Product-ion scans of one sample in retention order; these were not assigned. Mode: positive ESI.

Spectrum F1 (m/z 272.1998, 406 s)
- minor: 121.0253; 160.0819; 161.0512; 167.0845; 168.0829; 175.0698; 185.0737; 186.0832; 198.0978; 255.1954; 258.1364
- major: 159.0646; 172.0741; 184.0750; 270.1833; 272.1987

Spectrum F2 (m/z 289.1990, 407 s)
- major: 81.0693; 144.0833; 148.0660; 162.0558; 172.0813; 175.0615; 177.0673; 187.0572; 188.0659; 189.0742; 200.1035; 221.0947; 242.1100; 283.1283; 286.1759; 287.2077

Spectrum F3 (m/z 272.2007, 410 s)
- minor: 142.0703; 159.0672; 172.0729; 173.0826; 176.0640; 185.0852
- major: 184.0735; 270.1875; 272.1995

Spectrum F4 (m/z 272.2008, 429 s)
- minor: 123.1166; 160.0683; 161.0750; 168.0742; 173.0856; 175.0647; 176.0670; 186.0842; 187.0942; 188.0632
- major: 159.0663; 172.0738; 184.0766; 185.0790; 270.1844; 272.1994

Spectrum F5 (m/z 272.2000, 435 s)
- minor: 160.0737; 168.0745; 172.0811; 173.0860; 183.0623; 186.0801
- major: 159.0666; 184.0746; 185.0773; 270.1847; 272.2000

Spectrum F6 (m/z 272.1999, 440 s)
- minor: 160.0697; 161.0668; 173.0771; 185.0777; 186.0883; 229.1848
- major: 159.0647; 172.0735; 184.0768; 270.1802; 272.2020

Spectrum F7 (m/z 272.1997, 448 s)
- minor: 145.0564; 146.0561; 158.0638; 169.0923; 172.0726; 175.0536; 184.0766; 185.0783; 186.0931; 187.0856; 214.1177; 227.1248; 244.0873
- major: 159.0708; 270.1842; 272.1993

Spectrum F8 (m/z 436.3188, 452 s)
- minor: 175.1467; 364.2401; 380.2535; 381.2585; 406.2740; 420.3073; 421.2825; 422.2960; 433.3440; 433.4369
- major: 436.3184

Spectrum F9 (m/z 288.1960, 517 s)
- minor: 147.0671; 159.0723; 162.0476; 173.0860; 174.0434; 184.0755; 185.0716; 187.0535; 188.0797; 189.0790; 202.1011; 214.0807
- major: 175.0635; 186.0515; 286.1813; 288.1979

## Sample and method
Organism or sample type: Pseudomonas aeruginosa
Instrument: microTOF LC
Preparation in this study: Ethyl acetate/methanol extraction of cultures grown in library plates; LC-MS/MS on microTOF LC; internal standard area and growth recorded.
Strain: PA14
Genotype: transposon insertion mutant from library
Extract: ethyl acetate/methanol
Project: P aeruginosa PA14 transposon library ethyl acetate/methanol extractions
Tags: proteomics
MassIVE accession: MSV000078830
